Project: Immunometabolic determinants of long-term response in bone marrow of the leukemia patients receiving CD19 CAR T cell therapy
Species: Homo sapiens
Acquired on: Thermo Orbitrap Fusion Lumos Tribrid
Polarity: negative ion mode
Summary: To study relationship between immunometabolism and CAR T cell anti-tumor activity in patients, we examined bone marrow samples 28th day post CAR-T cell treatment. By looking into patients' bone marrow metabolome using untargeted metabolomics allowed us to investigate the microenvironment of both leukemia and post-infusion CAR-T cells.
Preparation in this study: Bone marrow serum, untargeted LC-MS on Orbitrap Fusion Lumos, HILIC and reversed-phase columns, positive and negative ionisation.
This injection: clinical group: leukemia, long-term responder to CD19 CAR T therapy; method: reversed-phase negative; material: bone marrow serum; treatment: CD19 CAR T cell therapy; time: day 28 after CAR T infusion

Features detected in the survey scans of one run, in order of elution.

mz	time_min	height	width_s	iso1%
439.1613	6.94	2.0e5	3	-
212.0022	6.95	6.8e5	3	-
255.1351	6.95	1.9e5	2	-
273.1343	6.95	1.8e5	14	-
184.0979	6.96	1.7e5	3	-
185.0819	6.97	3.3e5	3	-
303.1463	6.98	4.7e5	2	-
599.2519	6.98	2.4e5	3	-
679.7801	6.99	1.0e6	3	75
190.9285	6.99	5.3e5	216	-
207.0856	7.00	5.3e5	3	-
206.0822	7.00	5.0e5	3	-
273.0980	7.00	2.0e5	19	-
102.9488	7.00	1.7e5	96	-
269.1506	7.01	2.6e5	2	-
273.1244	7.01	7.1e5	3	-
255.1138	7.01	2.0e5	3	-
136.0404	7.01	1.6e5	3	-
217.1081	7.02	4.3e5	4	-
153.0194	7.03	4.1e5	7	-
363.1662	7.03	1.8e5	2	-
1323.5136	7.04	1.1e6	2	71
211.0975	7.04	1.0e6	2	-
687.7101	7.04	7.6e5	2	94
692.2179	7.04	6.0e5	2	62
683.2358	7.04	5.3e5	2	59
277.0692	7.04	4.4e5	2	-
680.2284	7.04	3.7e5	2	76
129.9363	7.04	2.1e5	40	-
323.0751	7.04	2.0e5	2	-
699.2026	7.04	2.0e5	2	-
703.2087	7.04	1.8e5	2	84
211.0612	7.04	1.8e5	3	-
345.0570	7.04	1.8e5	2	-
400.0103	7.04	1.6e5	3	-
1187.5946	7.05	2.4e5	2	-
236.0928	7.08	7.9e5	2	-
245.0931	7.08	3.6e5	2	-
310.0505	7.09	5.1e5	2	-
127.0764	7.09	4.1e5	5	-
272.0539	7.09	2.5e5	3	-
362.1019	7.10	4.8e5	3	52
445.1080	7.10	2.1e5	3	-
1394.5492	7.11	8.8e5	2	69
723.2280	7.11	7.8e5	2	122
470.1383	7.11	6.8e5	2	-
718.7539	7.11	5.8e5	2	80
715.7463	7.11	4.6e5	2	74
261.1342	7.11	4.2e5	3	-
727.7365	7.11	3.1e5	2	-
734.2188	7.11	2.9e5	2	90
381.0761	7.12	4.8e5	3	17
200.1292	7.12	2.1e5	2	-
101.9411	7.12	1.6e5	95	-
197.0820	7.13	1.2e6	2	-
359.1249	7.13	5.0e5	2	-
275.1035	7.13	2.8e5	2	-
144.9235	7.14	2.3e5	42	-
724.2262	7.15	5.4e5	5	63
719.2456	7.15	4.7e5	2	70
728.2284	7.15	4.6e5	3	59
1396.5370	7.15	3.7e5	3	40
716.7404	7.15	2.2e5	3	-
734.7112	7.15	2.1e5	2	111
231.1237	7.15	2.0e5	4	-
727.2290	7.15	1.9e5	2	-
425.1455	7.15	1.9e5	2	-
178.2956	7.16	2.1e5	3	-
745.7350	7.17	1.8e5	2	59
273.1242	7.19	9.4e5	3	17
255.1137	7.19	8.6e5	3	19
339.0960	7.19	1.7e5	3	-
199.0975	7.19	2.4e5	7	-
310.9336	7.19	1.7e5	5	-
292.9713	7.19	1.6e5	2	-
245.0488	7.20	3.8e5	3	-
194.9886	7.21	4.3e5	48	-
669.6967	7.21	3.1e5	3	63
236.9991	7.21	2.0e5	14	-
655.1844	7.22	1.0e6	2	90
647.7025	7.22	1.0e6	2	-
151.0708	7.22	9.1e5	445	-
137.3879	7.22	8.9e5	2	-
659.6931	7.22	8.5e5	2	57
145.9309	7.22	8.3e5	413	-
226.9949	7.22	7.9e5	52	-
129.0557	7.22	6.9e5	52	-
173.0819	7.22	6.4e5	3	-
130.9925	7.22	5.6e5	57	-
137.4993	7.22	5.3e5	2	-
121.0444	7.22	5.2e5	172	-
692.1875	7.22	5.1e5	2	56
224.0618	7.22	4.9e5	27	27
343.1398	7.22	4.7e5	3	-
1280.4430	7.22	4.7e5	2	60
662.1819	7.22	4.5e5	3	79
154.4343	7.22	4.3e5	2	-
162.9988	7.22	4.0e5	19	-
643.1962	7.22	3.9e5	2	71
115.9207	7.22	3.7e5	52	-
178.2985	7.22	3.5e5	4	-
288.6194	7.22	3.5e5	3	-
665.6929	7.22	3.5e5	2	-
1274.4302	7.22	3.5e5	2	-
246.0749	7.22	3.2e5	18	47
100.9336	7.22	3.0e5	42	-
367.0035	7.22	2.7e5	5	-
132.9234	7.22	2.5e5	26	-
180.9918	7.22	2.5e5	4	-
297.1343	7.22	2.3e5	2	-
132.9907	7.22	2.1e5	7	-
658.7014	7.22	2.1e5	3	-
173.9262	7.22	2.0e5	40	-
313.0318	7.22	2.0e5	4	-
239.0147	7.22	1.9e5	22	-
302.9909	7.22	1.9e5	4	-
191.0196	7.22	1.7e5	3	-
543.2813	7.23	5.4e5	2	-
668.6991	7.23	2.0e5	3	68
249.0189	7.23	1.7e5	8	-
589.2327	7.24	2.0e5	5	-
156.0125	7.25	3.7e5	2	-
134.8946	7.25	2.0e5	47	-
195.0663	7.26	7.6e5	2	-
167.0350	7.26	1.8e5	3	-
158.9786	7.27	3.9e5	203	-
243.1237	7.27	2.5e5	5	-
144.0455	7.28	3.8e5	3	-
381.0762	7.28	2.4e5	3	-
245.1394	7.28	2.0e5	2	-
611.2859	7.28	1.7e5	2	-
209.0795	7.29	5.0e5	3	-
351.1108	7.29	4.8e5	3	31
125.0972	7.29	2.3e5	3	-
255.1139	7.31	7.9e5	3	19
339.0962	7.31	1.9e5	2	-
189.1132	7.31	1.9e5	3	-
273.1244	7.32	1.0e6	3	20
317.1144	7.32	7.3e5	3	16
1209.5542	7.32	2.1e5	2	126
345.1555	7.33	5.0e5	3	18
494.1935	7.33	3.3e5	2	-
1051.4017	7.33	3.0e5	3	57
151.0401	7.35	9.4e5	3	-
397.0035	7.37	1.1e6	2	16
254.9945	7.37	6.0e5	3	10
316.9651	7.37	3.0e5	3	-
340.9453	7.37	2.4e5	3	-
269.1506	7.37	2.4e5	3	-
527.2865	7.37	2.0e5	2	-
504.0518	7.38	8.2e5	2	20
134.0611	7.38	7.5e5	3	-
539.2501	7.38	2.6e5	2	-
424.0137	7.38	2.4e5	3	-
494.1936	7.38	2.1e5	3	44
441.9862	7.38	2.0e5	2	-
611.1006	7.39	1.2e6	2	-
625.0956	7.39	4.2e5	3	-
316.0374	7.39	4.0e5	3	-
352.0141	7.39	3.1e5	3	-
439.9861	7.39	2.4e5	3	-
384.0247	7.39	2.2e5	3	-
330.0323	7.39	2.0e5	3	-
430.0305	7.39	1.8e5	3	-
408.0486	7.39	1.7e5	2	-
217.0176	7.40	1.1e6	3	8
609.2535	7.40	2.8e5	2	-
207.0121	7.41	3.3e5	4	-
168.9894	7.43	3.9e5	38	-
227.0926	7.43	3.4e5	3	-
161.0245	7.45	2.3e5	2	-
255.1140	7.46	2.5e5	3	-
283.1662	7.47	2.6e5	2	-
313.1195	7.47	1.9e5	2	-
289.0388	7.48	8.0e5	3	11
151.0764	7.49	3.6e5	3	-
283.1186	7.49	3.1e5	3	-
369.1190	7.49	3.0e5	3	-
138.0197	7.50	4.6e5	13	-
164.9273	7.50	2.0e5	39	-
189.0952	7.50	1.6e5	34	-
875.3547	7.51	8.9e5	2	46
1051.3868	7.51	6.8e5	2	54
214.1448	7.51	4.3e5	3	-
199.0976	7.51	3.0e5	7	-
607.2384	7.51	1.7e5	2	-
543.2813	7.52	2.6e5	2	-
245.1395	7.52	1.6e5	3	-
137.0244	7.55	5.0e5	3	-
329.1907	7.55	2.6e5	3	-
762.3378	7.55	1.7e5	2	-
541.2656	7.56	6.0e5	3	30
649.7261	7.57	2.4e5	3	73
462.1774	7.59	9.5e5	2	31
502.1767	7.59	4.9e5	3	-
439.1612	7.60	1.7e5	3	-
246.0749	7.61	2.8e5	25	25
229.8743	7.61	2.0e5	26	-
313.1196	7.62	5.4e5	3	-
257.1394	7.62	3.0e5	17	-
255.1139	7.62	2.4e5	5	-
219.8455	7.62	2.4e5	11	-
188.9980	7.63	2.9e5	37	-
375.1197	7.63	2.8e5	2	-
308.0854	7.64	3.0e5	2	-
162.8392	7.64	1.9e5	11	-
206.9885	7.65	4.5e5	14	-
245.0489	7.65	4.3e5	4	-
196.9844	7.65	2.1e5	23	-
221.8425	7.65	1.8e5	10	-
431.2291	7.66	2.6e5	2	-
160.8421	7.66	2.0e5	11	-
494.1935	7.67	4.4e5	2	-
171.1027	7.67	2.9e5	5	-
768.3814	7.67	2.3e5	3	-
445.1907	7.68	2.2e5	3	-
387.1847	7.68	1.8e5	3	-
239.0925	7.70	4.8e5	3	-
223.0956	7.70	2.3e5	4	-
211.0000	7.71	5.4e5	19	-
622.3239	7.71	4.6e5	3	36
539.2500	7.72	6.5e5	2	-
230.9559	7.72	1.8e5	26	-
875.3544	7.73	7.6e5	2	50
173.0031	7.74	2.1e5	35	-
143.0714	7.74	1.9e5	87	-
142.9926	7.74	2.4e5	41	-
213.1132	7.75	7.2e5	2	-
159.1027	7.75	5.1e5	2	-
481.2444	7.75	5.1e5	3	-
304.0074	7.76	2.1e5	3	-
624.3395	7.77	5.4e5	3	33
350.0129	7.77	4.2e5	3	-
334.0868	7.77	2.8e5	2	-
193.0094	7.78	2.1e5	27	-
229.1445	7.78	1.6e5	13	-
271.0201	7.79	3.0e5	99	-
345.1555	7.79	1.9e5	3	-
331.1917	7.80	1.1e6	3	-
397.1788	7.80	5.8e5	3	-
445.1904	7.80	2.0e5	3	-
729.3278	7.80	1.8e5	2	-
629.3548	7.82	5.5e5	2	-
405.1921	7.82	4.8e5	2	-
329.1760	7.82	3.7e5	3	-
288.6196	7.82	2.5e5	30	-
241.0105	7.83	8.7e5	37	7
255.0261	7.83	4.1e5	57	-
564.1593	7.83	2.7e5	3	-
223.0199	7.84	3.3e5	68	-
203.1108	7.84	1.8e5	34	-
605.2388	7.85	6.2e5	2	-
640.3344	7.87	1.2e6	3	36
228.1605	7.87	1.1e6	2	-
383.1533	7.87	2.8e5	4	-
514.2843	7.87	1.8e5	3	-
389.0912	7.88	3.3e5	3	-
445.1905	7.89	3.3e5	3	-
253.1346	7.90	8.7e5	3	-
505.2656	7.92	7.9e5	2	27
672.3067	7.92	3.6e5	4	37
259.1550	7.92	2.2e5	11	-
488.1928	7.93	3.7e5	2	-
511.2548	7.93	3.2e5	3	-
412.2104	7.93	2.4e5	2	-
247.1371	7.93	2.0e5	33	-
225.1133	7.94	5.5e5	5	15
243.0066	7.95	3.0e5	14	-
581.2605	7.95	2.3e5	3	-
476.1830	7.96	5.8e5	3	-
467.1924	7.96	4.8e5	3	-
242.9435	7.96	2.1e5	40	-
315.1815	7.96	1.9e5	9	-
200.1292	7.97	5.6e5	2	-
146.9612	7.97	2.0e5	179	-
211.0975	7.98	6.7e5	4	-
231.0065	7.98	4.7e5	10	-
622.3240	7.98	4.6e5	3	-
167.1077	7.98	1.7e5	6	-
115.9207	7.99	4.1e5	10	-
331.0211	7.99	4.0e5	157	-
261.1526	7.99	2.6e5	38	-
411.2392	7.99	2.3e5	3	-
763.3387	8.00	5.4e5	2	-
208.9843	8.00	4.7e5	14	-
717.3335	8.00	3.7e5	2	-
607.3145	8.00	3.3e5	3	-
237.0352	8.00	2.7e5	6	-
360.9941	8.00	2.5e5	9	-
209.9268	8.00	1.6e5	156	-
253.1081	8.01	7.2e5	3	-
253.1346	8.01	6.4e5	3	-
583.3127	8.01	6.3e5	3	39
129.9364	8.01	1.7e5	8	-
219.8455	8.02	2.0e5	7	-
313.1196	8.03	6.8e5	2	-
176.9979	8.03	5.8e5	13	-
132.9907	8.03	2.2e5	31	-
217.1265	8.03	1.9e5	33	-
216.9927	8.03	1.8e5	32	-
387.1847	8.04	7.8e5	3	21
592.3496	8.05	1.2e6	2	36
638.3553	8.05	9.5e5	2	-
532.3129	8.05	2.5e5	3	-
640.3689	8.05	1.6e5	2	-
215.1288	8.05	1.1e6	3	12
553.2292	8.05	2.2e5	2	-
515.2862	8.07	1.0e6	3	31
775.6795	8.09	1.2e6	2	14
525.2706	8.09	8.4e5	2	26
583.3126	8.10	4.3e5	2	-
481.2081	8.10	3.1e5	4	-
606.3290	8.11	5.9e5	2	-
273.0437	8.11	2.3e5	3	-
891.3490	8.11	2.3e5	3	56
223.0976	8.12	2.8e5	3	-
313.1196	8.13	7.8e5	3	-
152.9969	8.13	4.6e5	36	-
417.2134	8.13	1.9e5	10	-
159.1027	8.14	3.1e5	6	-
235.0198	8.15	1.7e5	58	-
237.1132	8.17	3.7e5	3	-
271.1550	8.17	2.0e5	9	-
273.1706	8.18	2.2e5	3	-
224.9793	8.18	1.8e5	7	-
249.1109	8.18	1.7e5	3	-
681.3469	8.19	3.3e5	2	-
200.9979	8.19	2.3e5	89	-
345.0378	8.19	2.1e5	66	-
303.0270	8.20	3.8e5	57	-
583.2951	8.20	2.0e5	3	-
331.1763	8.22	1.0e6	2	-
446.2915	8.23	8.2e5	3	-
225.1496	8.23	7.7e5	3	-
544.2586	8.23	5.2e5	5	33
201.0227	8.23	4.2e5	4	-
164.9969	8.23	3.4e5	57	-
478.1983	8.23	2.4e5	2	-
451.1412	8.23	2.2e5	3	-
195.0072	8.23	1.9e5	24	-
786.3919	8.24	2.1e5	4	-
239.1289	8.24	1.9e5	5	-
627.3756	8.25	6.1e5	3	32
329.2334	8.25	3.5e5	4	-
404.2131	8.27	3.7e5	3	-
429.1769	8.27	1.9e5	2	-
193.0999	8.27	1.9e5	2	-
190.9935	8.28	3.5e5	71	-
145.0082	8.28	2.1e5	4	-
267.1237	8.29	7.4e5	3	-
583.2761	8.29	3.5e5	2	-
431.2290	8.29	2.7e5	5	-
180.9895	8.30	7.6e5	33	-
274.9952	8.30	7.5e5	72	-
244.9854	8.30	6.6e5	30	-
146.9875	8.30	4.7e5	7	-
116.9957	8.30	4.0e5	79	-
191.0131	8.30	2.3e5	35	-
294.9830	8.30	2.2e5	25	-
532.2899	8.31	5.9e5	2	-
205.0093	8.31	4.9e5	29	-
341.1970	8.31	1.8e5	7	-
513.2707	8.32	2.1e5	4	-
448.3074	8.32	8.5e5	3	-
641.3550	8.32	4.7e5	3	42
724.2638	8.32	3.4e5	3	-
714.3088	8.32	2.3e5	4	-
251.1272	8.32	1.9e5	2	-
225.0598	8.32	1.7e5	20	-
223.0001	8.33	1.0e6	26	-
283.0200	8.33	3.4e5	83	-
523.3155	8.33	2.5e5	3	-
385.1691	8.34	5.9e5	4	-
174.9988	8.34	5.0e5	5	-
327.0988	8.34	3.8e5	2	-
378.9841	8.34	1.8e5	12	-
672.3070	8.35	4.6e5	4	-
431.2112	8.35	3.1e5	4	-
297.0368	8.35	1.7e5	25	-
261.0744	8.36	9.6e5	2	-
253.0102	8.36	3.9e5	65	-
583.3127	8.36	3.3e5	4	-
413.2008	8.36	1.9e5	6	-
273.0166	8.37	1.0e6	55	-
287.0324	8.37	4.7e5	33	-
224.5635	8.37	3.9e5	26	-
493.2446	8.37	2.9e5	3	-
445.2269	8.37	2.0e5	2	-
255.0063	8.38	6.0e5	57	-
377.0440	8.38	1.9e5	31	-
192.9894	8.39	1.1e6	47	-
443.1564	8.39	8.0e5	2	-
233.0042	8.39	3.2e5	103	-
178.2963	8.39	2.5e5	15	-
539.2501	8.40	1.2e6	3	-
241.1446	8.40	1.1e6	3	-
179.0126	8.40	2.0e5	38	-
317.0431	8.40	1.8e5	26	-
238.9948	8.41	1.2e6	11	-
220.9844	8.41	1.0e6	8	-
